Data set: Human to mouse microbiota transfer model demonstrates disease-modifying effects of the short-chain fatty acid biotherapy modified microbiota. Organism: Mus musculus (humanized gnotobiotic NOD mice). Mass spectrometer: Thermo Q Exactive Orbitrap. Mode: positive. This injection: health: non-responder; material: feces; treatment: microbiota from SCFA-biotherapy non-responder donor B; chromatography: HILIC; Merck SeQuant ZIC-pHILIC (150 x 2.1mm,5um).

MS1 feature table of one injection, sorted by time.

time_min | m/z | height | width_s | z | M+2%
5.08 | 389.194 | 1.1e6 | 5 | - | -
5.11 | 297.182 | 3.2e6 | 21 | - | -
5.11 | 423.363 | 1.9e6 | 49 | - | -
5.11 | 304.249 | 1.2e6 | 15 | - | -
5.11 | 201.076 | 1.2e6 | 29 | - | -
5.12 | 309.086 | 4.4e6 | 61 | - | -
5.14 | 158.154 | 1.6e6 | 37 | - | -
5.14 | 284.149 | 1.3e6 | 23 | - | -
5.14 | 351.253 | 1.1e6 | 23 | - | -
5.16 | 195.123 | 4.3e6 | 20 | - | -
5.16 | 304.188 | 1.3e6 | 24 | - | -
5.16 | 365.144 | 1.2e6 | 23 | - | -
5.17 | 377.171 | 2.5e6 | 40 | - | -
5.19 | 254.150 | 2.0e6 | 24 | - | -
5.19 | 377.267 | 2.0e6 | 29 | - | -
5.19 | 210.077 | 1.9e6 | 28 | - | -
5.19 | 409.165 | 1.9e6 | 25 | - | -
5.19 | 459.381 | 1.5e6 | 48 | - | -
5.19 | 192.160 | 1.5e6 | 29 | - | -
5.19 | 424.161 | 1.3e6 | 23 | - | -
5.19 | 188.129 | 1.2e6 | 23 | - | -
5.19 | 297.097 | 1.2e6 | 28 | - | -
5.19 | 183.066 | 1.2e6 | 47 | - | -
5.20 | 324.159 | 1.7e6 | 29 | - | -
5.20 | 269.114 | 1.7e6 | 23 | - | -
5.23 | 471.348 | 3.0e6 | 45 | - | -
5.23 | 442.377 | 2.8e6 | 47 | - | -
5.23 | 456.356 | 2.0e6 | 48 | - | -
5.23 | 353.142 | 1.2e6 | 23 | - | -
5.26 | 490.391 | 1.2e6 | 45 | - | -
5.28 | 426.262 | 1.5e6 | 32 | - | -
5.28 | 310.165 | 1.1e6 | 27 | - | -
5.29 | 273.182 | 4.5e6 | 31 | - | -
5.29 | 367.151 | 1.5e6 | 44 | - | -
5.29 | 265.097 | 1.4e6 | 64 | - | -
5.29 | 299.173 | 1.2e6 | 25 | - | -
5.31 | 253.180 | 2.6e6 | 27 | - | -
5.34 | 234.134 | 1.3e6 | 94 | - | -
5.35 | 324.108 | 1.4e6 | 54 | - | -
5.40 | 246.170 | 3.8e6 | 66 | - | -
5.40 | 311.161 | 3.1e6 | 31 | - | -
5.41 | 455.353 | 6.3e6 | 50 | - | -
5.41 | 508.401 | 1.6e6 | 52 | - | -
5.41 | 253.144 | 1.2e6 | 34 | - | -
5.43 | 421.347 | 1.2e6 | 36 | - | -
5.47 | 271.058 | 1.8e6 | 45 | - | -
5.47 | 288.180 | 1.6e6 | 31 | - | -
5.49 | 271.112 | 1.3e6 | 23 | - | -
5.49 | 138.092 | 1.3e6 | 91 | - | -
5.50 | 491.373 | 2.4e6 | 44 | 1 | -
5.50 | 228.160 | 1.3e6 | 33 | - | -
5.52 | 231.087 | 1.2e6 | 104 | - | -
5.52 | 144.982 | 1.2e6 | 39 | - | -
5.55 | 121.065 | 2.4e6 | 58 | - | -
5.60 | 473.363 | 4.4e6 | 50 | 1 | -
5.64 | 171.066 | 1.6e6 | 58 | - | -
5.70 | 184.061 | 3.6e6 | 25 | - | -
5.70 | 374.244 | 1.1e6 | 20 | - | -
5.72 | 453.344 | 2.1e6 | 14 | - | -
5.72 | 274.108 | 1.2e6 | 55 | - | -
5.72 | 422.145 | 1.2e6 | 33 | - | -
5.75 | 263.141 | 3.4e6 | 18 | 1 | -
5.75 | 306.134 | 3.3e6 | 69 | - | -
5.75 | 204.124 | 2.5e6 | 30 | - | -
5.75 | 208.097 | 2.0e6 | 22 | - | -
5.75 | 333.157 | 1.4e6 | 9 | - | -
5.75 | 332.219 | 1.3e6 | 11 | - | -
5.75 | 320.148 | 1.2e6 | 9 | - | -
5.76 | 362.123 | 3.1e6 | 25 | - | -
5.76 | 362.254 | 2.8e6 | 9 | - | -
5.76 | 320.112 | 2.4e6 | 30 | - | -
5.76 | 405.218 | 2.4e6 | 11 | - | -
5.76 | 302.208 | 2.1e6 | 9 | - | -
5.76 | 432.166 | 2.0e6 | 17 | - | -
5.76 | 389.171 | 2.0e6 | 13 | - | -
5.76 | 348.144 | 1.7e6 | 23 | - | -
5.76 | 501.245 | 1.6e6 | 8 | - | -
5.76 | 541.267 | 1.5e6 | 10 | - | -
5.76 | 314.159 | 1.4e6 | 63 | - | -
5.76 | 307.129 | 1.3e6 | 26 | - | -
5.76 | 345.145 | 1.3e6 | 30 | - | -
5.76 | 271.166 | 1.3e6 | 28 | - | -
5.76 | 661.306 | 1.1e6 | 13 | - | -
5.78 | 332.183 | 2.5e6 | 18 | - | -
5.78 | 257.150 | 2.4e6 | 14 | - | -
5.78 | 232.098 | 2.4e6 | 6 | - | -
5.78 | 334.128 | 2.0e6 | 18 | - | -
5.78 | 209.118 | 2.0e6 | 11 | - | -
5.78 | 542.272 | 1.5e6 | 7 | - | -
5.78 | 468.307 | 1.3e6 | 7 | - | -
5.78 | 549.293 | 1.3e6 | 8 | - | -
5.78 | 305.150 | 1.2e6 | 17 | - | -
5.78 | 293.212 | 1.2e6 | 5 | - | -
5.78 | 291.133 | 1.2e6 | 25 | - | -
5.78 | 244.202 | 1.2e6 | 11 | - | -
5.78 | 395.301 | 1.2e6 | 11 | - | -
5.79 | 450.176 | 5.9e6 | 16 | - | -
5.79 | 240.124 | 5.9e6 | 24 | - | -
5.79 | 229.144 | 3.1e6 | 7 | - | -
5.79 | 278.102 | 1.9e6 | 44 | - | -
5.79 | 398.145 | 1.9e6 | 86 | - | -
5.79 | 425.238 | 1.8e6 | 5 | - | -
5.79 | 228.087 | 1.8e6 | 41 | - | -
5.79 | 222.077 | 1.7e6 | 76 | - | -
5.79 | 198.113 | 1.6e6 | 30 | - | -
5.79 | 319.141 | 1.5e6 | 7 | - | -
5.79 | 379.152 | 1.4e6 | 28 | - | -
5.79 | 301.119 | 1.3e6 | 24 | - | -
5.79 | 352.175 | 1.3e6 | 37 | - | -
5.79 | 304.103 | 1.1e6 | 48 | - | -
5.81 | 279.135 | 5.6e6 | 11 | - | -
5.81 | 195.123 | 5.1e6 | 12 | - | -
5.81 | 265.119 | 3.0e6 | 28 | - | -
5.81 | 444.213 | 2.0e6 | 8 | - | -
5.81 | 406.150 | 1.9e6 | 22 | - | -
5.81 | 556.298 | 1.7e6 | 12 | - | -
5.81 | 291.146 | 1.6e6 | 6 | - | -
5.81 | 231.134 | 1.4e6 | 44 | - | -
5.81 | 293.150 | 1.4e6 | 13 | - | -
5.81 | 237.076 | 1.3e6 | 33 | - | -
5.81 | 251.139 | 1.2e6 | 47 | - | -
5.81 | 284.149 | 1.2e6 | 27 | - | -
5.81 | 405.167 | 1.1e6 | 23 | - | -
5.81 | 434.182 | 1.1e6 | 26 | - | -
5.82 | 281.150 | 6.2e6 | 10 | - | -
5.82 | 324.142 | 4.6e6 | 34 | - | -
5.82 | 240.070 | 3.5e6 | 8 | - | -
5.82 | 242.114 | 3.1e6 | 7 | - | -
5.82 | 350.123 | 2.8e6 | 37 | - | -
5.82 | 292.118 | 2.6e6 | 68 | - | -
5.82 | 369.166 | 2.3e6 | 13 | - | -
5.82 | 130.087 | 2.2e6 | 68 | - | -
5.82 | 395.182 | 2.2e6 | 15 | - | -
5.82 | 344.182 | 2.1e6 | 9 | - | -
5.82 | 426.197 | 2.0e6 | 9 | - | -
5.82 | 378.118 | 1.6e6 | 28 | - | -
5.82 | 361.140 | 1.6e6 | 52 | - | -
5.82 | 346.129 | 1.5e6 | 25 | - | -
5.82 | 393.167 | 1.5e6 | 19 | - | -
5.82 | 319.127 | 1.5e6 | 19 | - | -
5.82 | 213.124 | 1.4e6 | 29 | - | -
5.82 | 359.229 | 1.4e6 | 16 | - | -
5.82 | 144.102 | 1.4e6 | 33 | - | -
5.82 | 518.262 | 1.3e6 | 9 | - | -
5.82 | 152.071 | 1.3e6 | 41 | - | -
5.82 | 348.108 | 1.3e6 | 27 | - | -
5.82 | 420.166 | 1.3e6 | 14 | - | -
5.82 | 318.203 | 1.2e6 | 5 | - | -
5.84 | 298.128 | 3.4e6 | 27 | - | -
5.84 | 190.108 | 3.1e6 | 11 | - | -
5.84 | 294.133 | 2.5e6 | 27 | - | -
5.84 | 242.103 | 2.4e6 | 44 | - | -
5.84 | 316.139 | 2.0e6 | 29 | - | -
5.84 | 184.097 | 1.9e6 | 28 | - | -
5.84 | 249.126 | 1.8e6 | 10 | - | -
5.84 | 250.108 | 1.8e6 | 34 | - | -
5.84 | 337.140 | 1.7e6 | 20 | - | -
5.84 | 365.171 | 1.4e6 | 19 | - | -
5.84 | 189.069 | 1.3e6 | 20 | - | -
5.84 | 340.188 | 1.2e6 | 11 | - | -
5.85 | 355.187 | 4.7e6 | 12 | - | -
5.85 | 193.123 | 4.4e6 | 65 | - | -
5.85 | 239.139 | 4.3e6 | 11 | - | -
5.85 | 338.122 | 3.7e6 | 35 | - | -
5.85 | 256.118 | 3.6e6 | 49 | - | -
5.85 | 210.077 | 2.9e6 | 16 | - | -
5.85 | 241.071 | 2.8e6 | 35 | - | -
5.85 | 196.097 | 2.6e6 | 51 | - | -
5.85 | 269.150 | 2.5e6 | 13 | - | -
5.85 | 326.123 | 2.5e6 | 44 | - | -
5.85 | 339.156 | 2.0e6 | 24 | - | -
5.85 | 396.129 | 1.9e6 | 16 | - | -
5.85 | 246.123 | 1.8e6 | 8 | - | -
5.85 | 309.144 | 1.8e6 | 33 | - | -
5.85 | 296.149 | 1.8e6 | 34 | - | -
5.85 | 423.178 | 1.7e6 | 17 | - | -
5.85 | 262.129 | 1.6e6 | 34 | - | -
5.85 | 273.124 | 1.5e6 | 10 | - | -
5.85 | 310.091 | 1.5e6 | 12 | - | -
5.85 | 325.139 | 1.5e6 | 9 | - | -
5.85 | 344.133 | 1.4e6 | 88 | - | -
5.85 | 285.145 | 1.3e6 | 33 | - | -
5.85 | 302.103 | 1.3e6 | 24 | - | -
5.87 | 280.118 | 2.7e6 | 81 | - | -
5.87 | 252.087 | 2.4e6 | 35 | - | -
5.87 | 368.171 | 1.8e6 | 40 | - | -
5.87 | 330.154 | 1.7e6 | 24 | - | -
5.87 | 148.097 | 1.4e6 | 26 | - | -
5.87 | 133.101 | 1.4e6 | 65 | - | -
5.87 | 467.251 | 1.2e6 | 45 | - | -
5.87 | 264.087 | 1.2e6 | 64 | - | -
5.87 | 332.113 | 1.2e6 | 54 | - | -
5.87 | 347.161 | 1.1e6 | 8 | - | -
5.88 | 397.113 | 5.1e6 | 36 | - | -
5.88 | 322.128 | 4.4e6 | 28 | - | -
5.88 | 248.092 | 4.1e6 | 57 | - | -
5.88 | 226.108 | 3.7e6 | 39 | - | -
5.88 | 266.103 | 3.7e6 | 46 | - | -
5.88 | 336.144 | 3.7e6 | 28 | - | -
5.88 | 229.155 | 3.5e6 | 20 | - | -
